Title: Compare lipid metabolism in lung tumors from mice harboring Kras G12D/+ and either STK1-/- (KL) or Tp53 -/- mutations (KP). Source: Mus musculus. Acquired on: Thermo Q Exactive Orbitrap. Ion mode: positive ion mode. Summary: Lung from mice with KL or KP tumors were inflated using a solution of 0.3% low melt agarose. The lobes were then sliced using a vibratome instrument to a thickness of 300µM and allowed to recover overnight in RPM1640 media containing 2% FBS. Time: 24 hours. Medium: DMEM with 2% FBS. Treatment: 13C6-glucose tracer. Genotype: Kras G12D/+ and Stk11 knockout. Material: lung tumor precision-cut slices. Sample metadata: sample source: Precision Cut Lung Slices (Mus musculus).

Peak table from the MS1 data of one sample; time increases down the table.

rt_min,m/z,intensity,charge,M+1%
16.05,873.853,4.7e6,-,-
16.05,855.731,4.0e6,-,-
16.05,869.699,3.4e6,-,-
16.05,875.860,3.2e6,-,-
16.05,1684.524,3.0e6,-,-
16.05,872.850,3.0e6,-,-
16.05,893.801,2.6e6,1,46
16.05,720.651,1.7e6,1,60
16.05,552.507,1.6e6,1,35
16.05,879.874,1.1e6,-,-
16.05,1014.782,1.1e6,1,80
16.05,1693.552,8.5e5,-,-
16.06,867.833,5.8e6,1,69
16.06,872.710,4.9e6,1,63
16.06,947.769,2.6e6,-,-
16.06,1688.476,2.5e6,-,-
16.06,933.769,1.1e6,-,-
16.07,876.703,1.5e6,-,-
16.07,1682.517,4.9e6,-,-
16.07,878.871,9.2e5,-,-
16.08,1684.464,1.0e6,-,-
16.09,960.828,1.5e6,-,-
16.10,899.765,1.3e6,-,-
16.10,904.775,1.2e6,-,-
16.10,810.756,9.1e5,-,-
16.13,699.596,1.4e6,1,54
16.13,867.774,9.4e5,-,-
16.13,728.635,9.2e5,1,68
16.13,518.369,8.8e5,-,-
16.14,728.570,1.6e6,1,39
16.14,874.758,9.3e5,-,-
16.14,744.593,3.0e6,1,58
16.16,727.566,2.7e6,-,-
16.16,916.708,2.5e6,1,62
16.16,882.775,1.4e6,-,-
16.16,813.765,1.1e6,-,-
16.17,958.822,4.6e6,1,67
16.17,933.731,3.7e6,-,-
16.17,909.848,2.5e6,1,43
16.17,906.846,2.3e6,-,-
16.18,840.784,1.4e6,-,-
16.18,537.524,1.4e6,-,-
16.18,830.724,1.1e6,1,69
16.18,877.708,8.9e5,-,-
16.18,964.780,8.3e5,-,-
16.19,671.503,1.9e6,1,47
16.19,873.694,1.1e6,1,62
16.19,833.733,8.9e5,-,-
16.20,983.877,1.1e6,-,-
16.21,630.619,1.3e6,1,58
16.21,892.780,1.0e6,-,-
16.21,938.814,8.2e5,-,-
16.21,934.735,2.1e6,1,44
16.21,563.540,1.4e6,-,-
16.23,916.844,1.2e6,-,-
16.24,891.777,1.6e6,-,-
16.25,939.811,2.7e6,-,-
16.25,937.806,1.5e6,-,-
16.26,909.808,7.4e6,1,76
16.26,863.745,8.7e5,-,-
16.27,913.795,3.8e6,1,58
16.27,660.665,1.9e6,1,65
16.27,936.801,2.3e6,-,-
16.27,958.770,1.5e6,-,-
16.27,998.730,9.5e5,-,-
16.29,678.676,2.9e6,1,39
16.29,940.811,1.9e6,-,-
16.29,798.681,1.6e6,1,61
16.29,841.766,9.4e5,1,64
16.31,923.869,8.9e5,-,-
16.32,923.769,4.4e6,-,-
16.32,912.748,3.5e6,1,72
16.32,915.841,2.3e6,-,-
16.32,1000.736,2.3e6,1,73
16.32,926.720,1.6e6,1,58
16.32,982.879,1.4e6,-,-
16.32,923.709,1.3e6,1,60
16.32,570.524,1.2e6,1,44
16.32,915.775,1.2e6,1,64
16.32,921.862,8.1e5,-,-
16.33,636.665,3.4e6,1,52
16.33,912.831,3.0e6,-,-
16.33,997.727,1.1e6,-,-
16.33,972.743,1.0e6,-,-
16.34,907.815,2.9e6,-,-
16.34,1002.828,2.1e6,1,64
16.34,944.762,2.0e6,-,-
16.34,955.764,1.4e6,-,-
16.34,917.851,1.2e6,-,-
16.35,942.755,6.1e6,-,-
16.35,863.747,1.2e6,1,48
16.35,849.696,1.1e6,-,-
16.35,854.731,8.9e5,-,-
16.35,957.868,8.7e5,1,62
16.36,913.833,4.7e6,1,59
16.36,865.804,1.3e6,-,-
16.36,884.771,1.2e6,-,-
16.37,922.726,5.2e6,-,-
16.37,1001.827,3.8e6,-,-
16.37,896.771,1.1e6,-,-
16.37,945.823,8.9e5,-,-
16.38,911.828,5.4e6,-,-
16.38,746.681,4.2e6,1,53
16.39,954.821,8.6e6,1,34
16.39,849.756,4.7e6,1,28
16.39,943.817,1.8e6,-,-
16.39,950.722,1.0e6,-,-
16.40,846.745,5.9e6,-,-
16.40,998.817,5.0e6,-,-
16.40,943.758,4.7e6,-,-
16.40,908.757,4.5e6,-,-
16.40,957.769,3.2e6,-,-
16.40,923.729,2.8e6,-,-
16.40,852.704,1.2e6,-,-
16.41,917.709,1.1e6,-,-
16.41,599.503,8.7e5,1,57
16.42,809.732,2.1e6,-,-
16.42,909.823,1.7e6,-,-
16.42,602.513,8.6e5,-,-
16.42,853.768,8.2e5,-,-
16.43,1788.509,1.6e6,-,-
16.43,909.760,1.4e6,1,30
16.43,941.811,1.1e6,1,78
16.43,1790.515,1.1e6,-,-
16.44,806.688,2.3e6,1,61
16.44,864.801,2.1e6,-,-
16.44,806.723,1.4e6,-,-
16.44,916.707,1.4e6,-,-
16.44,924.733,8.4e5,-,-
16.44,969.730,8.4e5,-,-
16.45,1783.552,1.7e6,-,-
16.45,1785.560,1.5e6,1,112
16.45,933.814,9.8e5,-,-
16.45,1780.543,8.4e5,-,-
16.46,580.529,2.9e6,1,33
16.47,931.806,3.3e6,-,-
16.47,810.736,1.2e6,-,-
16.48,928.796,1.5e6,1,64
16.48,924.774,1.1e6,-,-
16.48,786.769,8.5e5,-,-
16.48,625.519,8.2e5,-,-
16.48,978.760,3.6e6,-,-
16.48,1782.548,1.5e6,-,-
16.48,1787.505,1.3e6,-,-
16.48,921.719,1.0e6,-,-
16.48,787.771,1.0e6,1,78
16.48,1791.518,9.4e5,-,-
16.49,777.737,2.4e6,1,68
16.49,770.715,1.7e6,-,-
16.49,856.765,1.5e6,-,-
16.49,1784.557,1.4e6,-,-
16.49,597.488,1.1e6,-,-
16.49,1789.513,1.0e6,-,-
16.50,781.752,1.9e6,1,59
16.50,993.733,1.3e6,-,-
16.51,772.721,7.6e6,-,-
16.51,932.810,2.1e6,-,-
16.51,774.729,1.5e6,-,-
16.51,578.523,8.4e5,-,-
16.52,776.735,1.3e6,-,-
16.52,881.760,1.3e6,-,-
16.52,791.786,8.8e5,-,-
16.53,980.766,4.7e6,1,67
16.53,996.742,1.0e6,-,-
16.54,854.759,8.1e6,1,73
16.54,768.708,5.8e6,1,57
16.54,919.716,3.7e6,1,68
16.54,773.724,3.4e6,-,-
16.54,944.819,1.2e6,-,-
16.54,785.766,1.2e6,-,-
16.54,789.778,1.1e6,-,-
16.55,905.747,4.7e6,-,-
16.55,684.614,2.1e6,1,51
16.55,775.732,1.9e6,-,-
16.55,979.763,1.4e6,-,-
16.55,977.757,5.4e6,-,-
16.55,1128.316,3.6e6,1,86
16.57,913.753,2.9e6,1,39
16.58,1046.773,1.4e6,1,65
16.60,912.749,4.3e6,-,-
16.61,912.800,2.3e6,-,-
16.61,546.525,1.6e6,1,44
16.61,529.498,1.5e6,1,46
16.62,1018.739,9.0e5,1,75
16.64,954.791,7.0e6,-,-
16.65,809.491,3.8e6,1,42
16.65,955.849,1.9e6,1,53
16.65,956.798,1.7e6,1,65
16.65,958.863,8.2e5,-,-
16.66,843.808,2.0e6,-,-
16.66,1003.855,1.6e6,-,-
16.66,930.792,8.5e5,-,-
16.67,973.724,1.8e6,-,-
16.68,953.836,2.2e6,-,-
16.69,863.692,2.8e6,1,70
16.69,1002.851,2.0e6,-,-
16.70,881.721,4.9e6,1,38
16.70,954.846,2.1e6,-,-
16.70,938.816,9.8e5,-,-
16.72,831.763,2.3e6,-,-
16.72,884.788,1.0e6,-,-
16.73,880.718,8.3e6,-,-
16.74,955.794,4.7e6,-,-
16.74,859.749,9.5e5,-,-
16.75,857.741,9.1e5,-,-
16.75,945.731,9.1e5,-,-
16.75,834.792,2.8e6,1,64
16.76,830.760,3.9e6,-,-
16.76,647.573,2.2e6,1,56
16.76,680.692,1.4e6,1,55
16.76,978.850,1.1e6,1,95
16.77,1021.796,1.7e6,-,-
16.77,576.507,1.4e6,-,-
16.77,1018.785,1.3e6,-,-
16.77,974.730,1.3e6,-,-
16.77,936.841,1.0e6,-,-
16.77,832.768,1.0e6,-,-
16.77,725.694,9.2e5,-,-
16.78,934.772,1.7e6,1,56
16.78,505.498,1.6e6,-,-
16.78,937.846,1.4e6,1,52
16.78,957.859,1.3e6,-,-
16.80,892.848,1.3e6,-,-
16.80,522.525,1.2e6,1,45
16.81,884.757,3.6e6,-,-
16.81,898.726,3.4e6,-,-
16.81,577.519,2.4e6,-,-
16.81,902.722,1.7e6,-,-
16.82,895.715,3.5e6,-,-
16.82,884.821,3.0e6,-,-
16.82,578.513,2.1e6,-,-
16.82,976.737,2.2e6,-,-
16.82,642.618,1.6e6,1,59
16.82,1022.800,1.3e6,-,-
16.82,935.838,1.1e6,-,-
16.83,885.823,4.7e6,-,-
16.83,890.839,2.3e6,-,-
16.84,883.814,4.5e6,-,-
16.84,881.747,4.3e6,-,-
16.84,899.730,1.8e6,-,-
16.84,1019.788,1.2e6,-,-
16.84,897.720,9.3e5,-,-
16.84,893.849,9.2e5,-,-
16.84,726.697,8.2e5,-,-
16.85,887.829,5.2e6,1,68
16.85,601.519,2.5e6,1,50
16.85,977.738,1.5e6,-,-
16.85,1731.539,1.4e6,1,104
16.85,1046.773,1.4e6,1,78
16.86,1735.553,2.8e6,-,-
16.86,891.841,2.5e6,-,-
16.86,919.819,2.1e6,1,40
16.86,1742.514,1.3e6,-,-
16.86,939.852,1.1e6,-,-
16.87,886.825,3.9e6,-,-
16.87,899.709,1.1e6,-,-
16.87,885.760,1.0e6,1,34
16.87,813.686,8.7e5,-,-
16.87,579.517,8.5e5,-,-
16.89,857.761,9.9e5,-,-
16.89,604.529,2.2e6,-,-
16.90,1736.556,2.0e6,1,108
16.90,860.772,1.2e6,-,-
16.91,1734.549,2.9e6,-,-
16.91,1733.545,1.1e6,-,-
16.92,889.835,4.0e6,-,-
16.92,821.706,2.9e6,1,42
16.92,896.719,2.3e6,-,-
16.92,1740.509,1.6e6,-,-
16.92,605.532,9.6e5,-,-
16.93,840.784,7.2e6,-,-
16.93,575.503,2.7e6,-,-
16.93,916.810,1.9e6,1,58
16.94,908.810,1.9e6,-,-
16.94,927.724,9.1e5,-,-
16.94,1743.519,8.6e5,-,-
16.95,1739.506,1.6e6,-,-
16.95,1741.511,9.9e5,-,-
16.96,820.702,4.2e6,-,-
16.96,923.710,1.1e6,-,-
16.96,837.774,6.8e6,-,-
16.96,907.785,3.2e6,-,-
16.96,943.763,1.5e6,-,-
16.96,926.723,1.5e6,-,-
17.01,890.799,3.7e6,1,32
17.01,980.864,1.5e6,-,-
17.03,841.786,2.3e6,-,-
17.03,721.660,1.9e6,1,55
17.03,889.795,6.7e6,-,-
17.03,647.503,3.5e6,-,-
17.03,910.735,3.4e6,-,-
17.03,838.777,2.7e6,-,-
17.03,981.868,1.1e6,-,-
17.03,973.806,9.1e5,-,-
17.03,814.790,9.0e5,-,-
17.04,887.788,3.3e6,1,43
17.06,811.780,1.4e6,-,-
17.07,886.785,5.4e6,-,-
17.08,720.657,6.2e6,-,-
17.08,807.766,3.3e6,1,49
17.08,801.747,3.2e6,1,75
17.08,835.750,2.0e6,-,-
17.08,723.605,2.0e6,1,58
17.08,1027.844,1.6e6,-,-
17.08,815.794,8.3e5,-,-
17.09,688.603,5.9e6,1,56
17.09,909.731,5.0e6,-,-
17.09,803.754,3.5e6,1,63
17.09,821.734,2.5e6,-,-
17.09,936.802,2.1e6,1,71
17.09,935.864,1.9e6,-,-
17.09,648.507,1.8e6,1,22
17.09,836.735,1.7e6,1,78
17.09,739.655,1.5e6,-,-
17.09,810.778,1.2e6,-,-
17.09,911.739,1.1e6,-,-
17.09,817.800,9.8e5,-,-
17.09,814.677,9.4e5,-,-
17.10,910.787,5.4e6,-,-
17.10,885.732,8.3e5,-,-
17.10,802.688,1.4e6,1,48
17.10,813.787,1.0e6,-,-
17.10,548.540,8.7e5,-,-
17.11,809.774,2.3e6,-,-
17.11,1028.845,1.1e6,1,93
17.11,819.727,8.1e5,-,-
17.12,800.743,3.0e6,-,-
17.12,854.760,2.1e6,1,56
17.12,936.868,9.8e5,-,-
17.12,740.659,8.2e5,1,53
17.13,736.645,9.1e5,-,-
17.13,936.840,8.3e5,-,-
17.14,911.790,3.5e6,-,-
17.14,939.812,1.9e6,1,63
17.14,822.737,1.4e6,-,-
17.15,995.789,3.0e6,1,42
17.15,877.711,2.0e6,-,-
17.15,873.696,1.8e6,1,71
17.16,934.861,2.5e6,-,-
17.16,902.817,5.5e6,-,-
17.16,883.788,4.3e6,-,-
17.16,818.723,1.4e6,-,-
17.17,979.833,6.2e6,1,39
17.17,998.819,4.7e6,-,-
17.17,930.848,4.4e6,-,-
17.17,879.777,4.0e6,-,-
17.17,942.760,2.2e6,1,72
17.17,1003.833,1.1e6,-,-
17.18,994.786,3.9e6,-,-
17.18,876.704,3.0e6,-,-
17.19,953.738,2.4e6,1,28
17.19,934.822,2.3e6,-,-
17.19,982.782,1.2e6,-,-
17.20,867.782,1.2e6,-,-
17.21,875.768,3.2e6,1,79
17.21,878.719,1.1e6,1,44
17.21,936.838,1.0e6,-,-
17.22,983.785,9.4e5,-,-
17.23,952.735,5.9e6,-,-
17.23,1001.827,4.0e6,1,60
17.23,999.822,3.6e6,-,-
17.23,949.726,3.2e6,1,76
17.23,931.852,3.2e6,-,-
17.23,832.739,1.5e6,-,-
17.23,1007.875,1.2e6,-,-
17.23,968.710,1.4e6,1,44
17.23,875.711,1.2e6,-,-
17.23,889.762,1.2e6,-,-
17.24,957.820,9.2e5,-,-
17.26,944.743,2.3e6,-,-
17.28,979.774,1.3e6,-,-
17.28,1008.878,8.2e5,-,-
17.30,810.718,4.0e6,1,68
17.30,933.858,3.8e6,-,-
17.30,902.721,1.7e6,1,72
17.30,899.710,1.3e6,-,-
17.30,900.774,1.1e6,-,-
17.30,833.742,9.7e5,-,-
17.30,551.504,8.7e5,-,-
17.30,886.814,2.5e6,-,-
17.30,934.773,1.6e6,-,-
17.30,519.514,8.9e5,1,46
17.32,935.824,1.6e6,-,-
17.32,912.839,1.3e6,-,-
17.33,909.765,2.3e6,1,43
17.33,969.833,8.2e5,-,-
17.34,799.679,9.2e5,1,58
17.36,932.767,7.8e6,1,55
17.36,796.730,4.8e6,-,-
17.36,958.823,1.3e6,-,-
17.36,1649.448,1.0e6,1,74
17.37,563.540,9.1e5,1,45
17.37,1430.388,8.4e5,-,-
17.37,956.766,7.0e6,-,-
17.37,929.758,5.8e6,1,59
17.37,997.796,5.2e6,-,-
17.37,958.775,1.5e6,1,64
17.37,836.736,1.3e6,1,75
17.37,971.739,1.1e6,-,-
17.38,862.752,1.0e6,-,-
